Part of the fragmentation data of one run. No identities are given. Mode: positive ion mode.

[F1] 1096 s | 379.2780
# VS 50-100%
105.071	107.083	309.254	363.137	377.236
# S 15-50%
119.080	146.081	151.064	265.057	343.246	345.285	348.106	361.125	362.204

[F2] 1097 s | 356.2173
# VS 50-100%
105.073	107.076	119.083	303.234	321.239	340.204
# S 15-50%
111.076	121.098	267.223	282.114	294.066	301.253	302.217	339.076

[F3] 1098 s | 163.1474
# VS 50-100%
91.056	95.080	103.055	105.068	107.090	108.088	115.054
# S 15-50%
93.065	96.089	121.093

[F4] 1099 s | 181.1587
# VS 50-100%
91.053	95.079	107.078	113.056
# S 15-50%
93.064	105.063	109.093	111.086	121.098	122.070	163.143
# M 4-15%
96.085	108.059	123.085

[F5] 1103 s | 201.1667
# VS 50-100%
115.054
# S 15-50%
95.079	105.065	107.082	117.060	119.083	123.085
# M 4-15%
89.034	93.065	103.057	121.099	131.073	140.133	157.103

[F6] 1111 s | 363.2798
# VS 50-100%
105.066	107.085	361.224
# S 15-50%
91.048	93.065	95.082	109.092	119.084	121.097	132.045	133.103	327.260	328.273	345.286

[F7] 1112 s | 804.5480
# VS 50-100%
403.279	413.263	414.253	423.304
# S 15-50%
404.291	405.293	415.253	416.221	419.193	425.213	428.205
# M 4-15%
383.065	414.379	427.205

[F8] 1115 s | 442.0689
# VS 50-100%
442.069
# S 15-50%
440.241
# M 4-15%
346.078	347.071	378.026	380.038	427.281	440.063
# W 0-4%
96.044	276.079	303.227	331.069	362.092	411.365

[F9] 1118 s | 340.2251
# VS 50-100%
104.047	132.041	134.056	150.054
# S 15-50%
105.055	106.058	322.229	340.226
# M 4-15%
93.066	103.055	107.084	120.038	143.070	146.063

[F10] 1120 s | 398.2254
# VS 50-100%
398.227
# S 15-50%
105.068
# M 4-15%
106.063	107.075	109.096	119.089	327.251	345.267	361.259	364.282	381.133	382.234
# W 0-4%
258.106	285.105

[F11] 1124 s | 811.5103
# VS 50-100%
388.246	389.249
# S 15-50%
352.221	370.234	371.238
# M 4-15%
150.052	353.225	372.240	390.255	403.295	405.292	406.262	407.275	449.319

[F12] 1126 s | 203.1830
# VS 50-100%
105.068
# S 15-50%
91.051	93.068	95.087	103.046	104.052	107.080	109.107	110.101	116.058	117.059	118.068	121.117	135.110

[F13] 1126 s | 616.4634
# VS 50-100%
319.223
# S 15-50%
320.225	599.429	616.455
# M 4-15%
105.068	117.086	291.209	321.229	341.223	349.249	350.254	600.430
# W 0-4%
309.224	483.339

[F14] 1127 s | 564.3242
# VS 50-100%
564.323
# M 4-15%
123.091	284.118	562.318
# W 0-4%
98.978	124.095	293.089	301.152	312.158	313.144	317.242	328.199	464.140	544.212

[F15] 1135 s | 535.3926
# VS 50-100%
535.397
# S 15-50%
105.064	533.374
# M 4-15%
111.039	119.087	368.220	399.162	413.182	438.179	439.173	457.195	516.200	519.156	533.191

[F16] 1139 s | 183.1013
# VS 50-100%
109.097
# S 15-50%
95.074	104.049	107.049	123.005	143.085
# M 4-15%
97.056	103.898	111.063	113.053	114.952	115.076	154.066	155.107

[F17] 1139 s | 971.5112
# VS 50-100%
313.184	314.182	682.306	683.314	971.512
# S 15-50%
356.223	385.144	403.297	464.172	465.204	555.325	569.237	570.219	684.288

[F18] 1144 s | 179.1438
# VS 50-100%
97.060	109.063
# M 4-15%
95.077	98.069	103.050	110.068	123.074
# W 0-4%
91.075	94.034	105.082	107.043	108.054	115.056	132.056

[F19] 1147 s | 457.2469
# VS 50-100%
278.104
# S 15-50%
457.248
# M 4-15%
129.056	259.090	260.091	277.095	279.110
# W 0-4%
93.064	105.055	130.059	133.049	155.063	261.086	280.103

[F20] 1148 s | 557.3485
# VS 50-100%
105.067
# S 15-50%
269.158	439.174
# M 4-15%
106.074	120.041	133.084	309.179	321.079	338.121	371.258	537.165	539.139	541.265	555.281

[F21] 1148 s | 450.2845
# VS 50-100%
450.288
# S 15-50%
377.189	406.225
# M 4-15%
407.225
# W 0-4%
285.132	301.168	334.155	363.180	378.192	391.204	392.222	420.230	421.250	434.255

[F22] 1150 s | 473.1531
# VS 50-100%
473.156
# S 15-50%
455.142
# M 4-15%
105.067	456.143
# W 0-4%
115.051	125.039	298.129	387.157	411.161	413.131	429.167	438.238	457.143	471.313

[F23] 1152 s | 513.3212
# VS 50-100%
105.069
# S 15-50%
329.243	378.321	511.335
# M 4-15%
103.047	106.075	120.041	121.105	313.179	360.213	437.176	441.353	481.125	510.347

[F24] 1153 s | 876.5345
# VS 50-100%
105.069	495.159
# S 15-50%
106.072	122.073	267.125	313.244	350.055	408.369	461.282	490.264	541.312	607.266	861.490	862.517

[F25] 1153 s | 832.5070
# VS 50-100%
105.065	445.292	495.141	832.500
# S 15-50%
106.070	362.236	405.299	446.284	496.145	815.467	816.476
# M 4-15%
419.273	443.203	817.469

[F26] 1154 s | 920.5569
# VS 50-100%
105.075	280.041	427.234	461.258	473.122	495.146	496.166	515.273	520.193	532.145	533.263	542.221	904.497	906.500

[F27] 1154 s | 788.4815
# VS 50-100%
788.474
# S 15-50%
105.068	405.299	771.454	772.455
# M 4-15%
133.090	361.234	398.216	401.250	403.280	406.297	407.297	451.163	773.452

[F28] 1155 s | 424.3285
# VS 50-100%
105.069	353.275	405.289	422.292
# S 15-50%
99.076	107.083	119.078	157.116	285.224	355.267	371.289	372.297	398.306	407.285

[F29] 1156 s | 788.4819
# VS 50-100%
105.068	788.481
# S 15-50%
405.293	406.297	771.450	772.461
# M 4-15%
121.063	269.154	347.291	348.296	361.228	403.282	407.295	423.297

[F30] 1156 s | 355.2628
# VS 50-100%
105.069	355.264
# S 15-50%
93.060	95.080	107.085	109.090	119.086	121.090	133.097	301.212	303.233	338.227	339.239
# M 4-15%
337.238

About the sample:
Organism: Streptomyces
Mass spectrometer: micrOTOF-Q II
Study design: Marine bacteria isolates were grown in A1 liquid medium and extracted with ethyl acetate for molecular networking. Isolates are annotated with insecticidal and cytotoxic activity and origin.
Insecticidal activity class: C
Extract: ethyl acetate
Material: bacterial culture extract
Setting: deep sea
Medium: A1 liquid medium
Method: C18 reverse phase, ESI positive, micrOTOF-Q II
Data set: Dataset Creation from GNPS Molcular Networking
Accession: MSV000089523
